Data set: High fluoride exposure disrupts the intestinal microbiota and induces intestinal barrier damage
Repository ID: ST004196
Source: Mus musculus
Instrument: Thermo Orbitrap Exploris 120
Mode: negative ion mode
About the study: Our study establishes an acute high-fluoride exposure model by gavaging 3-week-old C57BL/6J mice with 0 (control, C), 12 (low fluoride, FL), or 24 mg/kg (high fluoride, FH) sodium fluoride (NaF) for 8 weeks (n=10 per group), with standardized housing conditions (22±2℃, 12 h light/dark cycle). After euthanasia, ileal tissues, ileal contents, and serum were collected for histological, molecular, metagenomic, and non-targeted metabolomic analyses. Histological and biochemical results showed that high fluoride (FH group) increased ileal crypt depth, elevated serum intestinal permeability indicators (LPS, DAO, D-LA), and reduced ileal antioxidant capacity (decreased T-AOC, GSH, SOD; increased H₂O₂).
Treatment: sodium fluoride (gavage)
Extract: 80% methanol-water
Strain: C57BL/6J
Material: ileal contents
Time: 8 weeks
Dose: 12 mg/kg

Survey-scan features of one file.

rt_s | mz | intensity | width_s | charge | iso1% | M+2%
112 | 75.009 | 1.5e6 | 7 | - | - | -
113 | 115.040 | 2.4e6 | 1 | - | - | -
113 | 308.993 | 4.6e5 | 13 | - | - | -
114 | 87.009 | 1.8e6 | 46 | - | - | -
114 | 271.075 | 1.0e6 | 8 | - | - | -
115 | 88.988 | 1.4e6 | 7 | 1 | 2 | -
118 | 162.839 | 1.7e6 | 75 | - | - | -
118 | 160.842 | 1.8e6 | 75 | - | - | -
119 | 164.836 | 5.9e5 | 75 | - | - | -
120 | 88.988 | 1.1e6 | 2 | - | - | -
122 | 88.988 | 1.3e6 | 1 | - | - | -
122 | 201.124 | 4.9e5 | 6 | - | - | -
124 | 75.009 | 1.5e6 | 13 | - | - | -
125 | 88.988 | 1.4e6 | 7 | - | - | -
125 | 146.938 | 1.4e6 | 13 | - | - | -
125 | 115.040 | 7.7e5 | 3 | - | - | -
126 | 207.931 | 5.2e5 | 73 | - | - | -
126 | 112.937 | 1.7e6 | 1 | - | - | -
131 | 287.033 | 4.8e5 | 6 | 1 | 12 | 6
134 | 88.988 | 1.5e6 | 4 | - | - | -
135 | 75.009 | 1.5e6 | 4 | - | - | -
135 | 146.938 | 1.5e6 | 10 | - | - | -
136 | 318.028 | 3.9e5 | 8 | - | - | -
137 | 189.858 | 2.1e6 | 64 | - | - | -
137 | 88.988 | 1.6e6 | 6 | 1 | 2 | -
137 | 191.855 | 3.7e5 | 63 | - | - | -
139 | 146.938 | 1.5e6 | 38 | - | - | -
139 | 214.880 | 1.0e6 | 52 | - | - | -
142 | 88.988 | 1.6e6 | 7 | - | - | -
144 | 198.936 | 7.9e5 | 63 | - | - | -
144 | 190.928 | 3.3e6 | 62 | - | - | -
144 | 205.839 | 1.0e6 | 51 | - | - | -
145 | 180.899 | 4.9e5 | 59 | - | - | -
145 | 336.858 | 5.5e5 | 48 | - | - | -
148 | 246.098 | 1.2e6 | 9 | - | - | -
148 | 207.836 | 8.1e5 | 52 | - | - | -
149 | 88.988 | 1.7e6 | 2 | - | - | -
151 | 88.988 | 1.4e6 | 3 | - | - | -
151 | 382.099 | 8.2e5 | 12 | - | - | -
154 | 87.009 | 1.7e6 | 2 | - | - | -
154 | 287.033 | 4.9e5 | 6 | 1 | 13 | 6
155 | 88.988 | 1.7e6 | 3 | - | - | -
155 | 232.119 | 1.3e6 | 10 | - | - | -
156 | 88.988 | 1.2e6 | 1 | - | - | -
158 | 117.019 | 4.2e5 | 11 | - | - | -
158 | 215.868 | 4.7e5 | 55 | - | - | -
159 | 88.988 | 1.3e6 | 3 | - | - | -
160 | 227.140 | 4.2e5 | 6 | - | - | -
160 | 244.130 | 5.3e5 | 7 | 1 | 11 | -
161 | 75.009 | 1.5e6 | 31 | - | - | -
163 | 245.114 | 3.9e5 | 5 | 1 | 12 | -
163 | 117.019 | 4.4e5 | 10 | - | - | -
164 | 88.988 | 1.2e6 | 3 | - | - | -
167 | 259.129 | 4.9e5 | 5 | 1 | 13 | -
167 | 96.960 | 9.5e5 | 2 | - | - | -
167 | 224.866 | 1.1e6 | 58 | - | - | -
168 | 197.808 | 2.8e6 | 39 | 1 | 3 | 51
168 | 195.810 | 2.2e6 | 38 | 1 | 3 | -
168 | 194.045 | 4.8e5 | 6 | - | - | -
170 | 88.988 | 9.8e5 | 2 | - | - | -
170 | 235.926 | 1.5e6 | 73 | - | - | -
171 | 184.061 | 6.0e5 | 5 | 1 | 9 | -
172 | 117.019 | 4.7e5 | 8 | - | - | -
172 | 346.161 | 4.5e5 | 4 | 1 | 16 | -
173 | 586.247 | 4.3e5 | 3 | 1 | 30 | 7
173 | 244.130 | 1.6e6 | 3 | 1 | 11 | -
174 | 301.151 | 4.0e5 | 3 | 1 | 13 | -
174 | 75.009 | 1.6e6 | 21 | - | - | -
174 | 229.155 | 9.5e5 | 3 | 1 | 14 | -
175 | 537.199 | 2.6e6 | 2 | 2 | 49 | -
176 | 434.213 | 4.6e5 | 3 | 1 | 24 | -
176 | 96.960 | 8.4e5 | 6 | - | - | -
178 | 217.995 | 6.8e5 | 7 | - | - | -
178 | 525.689 | 4.0e5 | 3 | - | - | -
179 | 344.145 | 1.1e6 | 3 | 1 | 13 | -
179 | 279.084 | 2.0e6 | 2 | 1 | 10 | 6
179 | 527.246 | 5.8e5 | 2 | 1 | 24 | -
180 | 310.086 | 9.7e5 | 3 | 1 | 16 | 4
180 | 117.055 | 1.3e6 | 3 | 1 | 6 | -
180 | 525.187 | 7.7e5 | 3 | 1 | 19 | -
181 | 227.140 | 8.3e5 | 3 | 1 | 13 | -
181 | 615.262 | 5.5e5 | 2 | 1 | 34 | 9
181 | 330.166 | 8.5e5 | 2 | 1 | 15 | -
181 | 96.960 | 6.8e5 | 1 | - | - | -
181 | 316.151 | 2.8e6 | 2 | 1 | 14 | 2
181 | 251.103 | 5.8e5 | 2 | 1 | 12 | -
182 | 176.038 | 1.8e6 | 3 | - | - | -
182 | 272.161 | 7.2e5 | 2 | 1 | 14 | -
182 | 120.012 | 1.1e6 | 3 | 1 | 4 | 5
182 | 216.087 | 1.0e6 | 3 | 1 | 11 | -
182 | 274.039 | 4.0e5 | 4 | 1 | 15 | -
183 | 278.114 | 5.9e5 | 2 | 1 | 15 | -
183 | 609.299 | 4.1e5 | 2 | 1 | 35 | 8
183 | 640.236 | 4.2e5 | 2 | 1 | 42 | -
184 | 481.193 | 6.3e5 | 2 | 1 | 23 | -
184 | 360.177 | 5.6e5 | 3 | 1 | 17 | -
184 | 229.155 | 1.5e6 | 2 | 1 | 12 | -
184 | 332.125 | 4.0e5 | 3 | - | - | -
185 | 322.140 | 1.1e6 | 2 | 1 | 16 | -
185 | 359.054 | 4.1e5 | 1 | - | - | -
185 | 189.076 | 1.8e6 | 2 | 1 | 9 | -
185 | 281.111 | 5.3e5 | 3 | 1 | 13 | -
185 | 408.140 | 3.9e5 | 3 | 1 | 18 | -
185 | 349.012 | 1.1e6 | 3 | 1 | 17 | -
185 | 387.177 | 6.8e5 | 2 | - | - | -
185 | 322.125 | 5.3e5 | 2 | - | - | -
185 | 341.172 | 5.0e5 | 2 | 1 | 18 | -
185 | 447.154 | 4.1e5 | 2 | 1 | 21 | -
185 | 295.106 | 3.8e5 | 2 | - | - | -
186 | 316.151 | 2.2e6 | 2 | 1 | 15 | -
186 | 202.108 | 9.2e5 | 2 | - | - | -
186 | 330.166 | 8.5e5 | 3 | - | - | -
186 | 128.035 | 8.2e5 | 3 | - | - | -
186 | 517.138 | 7.2e5 | 2 | 1 | 36 | -
186 | 328.187 | 5.5e5 | 2 | 1 | 16 | -
186 | 241.119 | 5.3e5 | 2 | 1 | 14 | -
186 | 427.106 | 1.9e6 | 3 | 1 | 21 | -
186 | 545.261 | 8.8e5 | 2 | 1 | 36 | -
186 | 96.960 | 7.7e5 | 25 | - | - | -
186 | 544.236 | 3.8e5 | 2 | - | - | -
186 | 749.351 | 3.7e5 | 2 | 1 | 49 | -
186 | 249.087 | 1.2e6 | 2 | 1 | 20 | -
186 | 552.093 | 5.0e5 | 3 | 1 | 31 | -
186 | 232.028 | 4.6e5 | 9 | - | - | -
186 | 233.103 | 4.1e5 | 3 | - | - | -
186 | 611.261 | 2.8e6 | 2 | 1 | 40 | 9
186 | 239.059 | 1.4e6 | 3 | 1 | 13 | 31
186 | 204.080 | 8.4e5 | 2 | - | - | -
186 | 710.178 | 5.8e5 | 2 | 1 | 46 | -
186 | 321.156 | 5.3e5 | 2 | - | - | -
187 | 429.153 | 2.1e6 | 3 | 1 | 25 | 4
187 | 507.096 | 1.4e6 | 3 | 1 | 27 | -
187 | 271.069 | 1.3e6 | 4 | 1 | 17 | -
187 | 868.262 | 7.5e5 | 3 | 1 | 64 | 40
187 | 293.150 | 4.8e5 | 2 | - | - | -
187 | 497.067 | 6.5e5 | 4 | 1 | 24 | 29
187 | 445.193 | 5.4e5 | 3 | - | - | -
187 | 227.140 | 8.6e5 | 3 | 1 | 16 | -
187 | 117.019 | 7.0e5 | 87 | - | - | -
188 | 293.077 | 2.3e6 | 2 | 1 | 13 | -
188 | 230.996 | 1.4e6 | 4 | 1 | 11 | -
188 | 313.052 | 6.8e5 | 2 | - | - | -
188 | 491.188 | 6.0e5 | 2 | 1 | 28 | -
188 | 456.209 | 5.2e5 | 2 | 1 | 26 | -
188 | 324.022 | 3.1e6 | 2 | 1 | 12 | 10
188 | 288.156 | 1.6e6 | 2 | 1 | 12 | -
188 | 402.122 | 1.4e6 | 2 | 1 | 23 | 32
188 | 204.030 | 1.2e6 | 3 | 1 | 13 | -
188 | 358.161 | 3.8e5 | 2 | 1 | 21 | -
188 | 660.130 | 3.8e5 | 2 | 1 | 53 | 60
188 | 265.119 | 1.1e6 | 2 | 1 | 13 | -
188 | 235.108 | 1.0e6 | 2 | 1 | 14 | -
188 | 502.046 | 5.4e5 | 2 | 1 | 28 | 44
188 | 324.132 | 3.9e5 | 2 | - | - | -
188 | 261.127 | 3.7e5 | 2 | - | - | -
188 | 181.050 | 2.9e6 | 2 | 1 | 9 | -
188 | 263.059 | 6.6e5 | 3 | 1 | 12 | -
188 | 251.059 | 4.2e5 | 3 | - | - | -
189 | 343.962 | 8.6e5 | 2 | 1 | 12 | 29
189 | 496.996 | 3.8e5 | 2 | - | - | -
189 | 345.075 | 1.3e6 | 2 | 1 | 16 | -
189 | 129.019 | 8.0e5 | 32 | - | - | -
189 | 278.114 | 4.1e5 | 2 | - | - | -
190 | 361.143 | 5.9e5 | 2 | 1 | 23 | -
190 | 279.098 | 4.5e5 | 2 | - | - | -
190 | 274.038 | 1.4e6 | 3 | 1 | 14 | -
190 | 359.127 | 1.7e6 | 2 | 1 | 16 | 5
190 | 322.125 | 1.1e6 | 2 | 1 | 15 | -
190 | 241.119 | 1.7e6 | 2 | 1 | 12 | -
190 | 128.035 | 1.5e6 | 2 | 1 | 4 | -
190 | 359.054 | 1.1e6 | 2 | 1 | 16 | -
190 | 295.106 | 7.7e5 | 2 | 1 | 14 | 36
190 | 573.185 | 7.5e5 | 2 | 1 | 28 | 15
190 | 541.248 | 7.4e5 | 2 | 1 | 28 | -
190 | 357.096 | 5.3e5 | 2 | 1 | 14 | -
190 | 572.177 | 5.1e5 | 2 | - | - | -
191 | 524.148 | 1.6e6 | 2 | 1 | 24 | 9
191 | 281.111 | 1.2e6 | 3 | 1 | 11 | -
191 | 293.114 | 6.0e5 | 2 | 1 | 22 | -
191 | 383.091 | 2.2e6 | 2 | 1 | 18 | 4
191 | 431.214 | 5.0e5 | 2 | 1 | 31 | -
191 | 297.066 | 3.9e5 | 2 | - | - | -
191 | 239.036 | 1.4e6 | 8 | 2 | 22 | -
191 | 360.111 | 5.4e5 | 2 | - | - | -
191 | 267.090 | 3.7e5 | 3 | - | - | -
192 | 570.252 | 3.8e5 | 2 | 1 | 36 | 15
192 | 235.926 | 9.2e5 | 32 | - | - | -
192 | 222.077 | 5.5e5 | 2 | 1 | 13 | -
192 | 307.085 | 1.6e6 | 3 | 1 | 13 | 5
192 | 162.839 | 1.1e6 | 5 | - | - | -
192 | 229.155 | 8.0e5 | 2 | 1 | 11 | -
192 | 146.938 | 4.2e5 | 26 | - | - | -
193 | 187.861 | 7.5e5 | 5 | - | - | -
193 | 344.182 | 7.3e5 | 2 | 1 | 17 | -
193 | 158.082 | 6.4e5 | 3 | - | - | -
193 | 260.114 | 4.0e5 | 2 | - | - | -
193 | 234.080 | 9.2e5 | 2 | 1 | 12 | -
193 | 325.006 | 4.6e5 | 2 | - | - | -
193 | 287.124 | 4.9e5 | 2 | 1 | 11 | -
193 | 486.220 | 4.1e5 | 2 | 1 | 24 | -
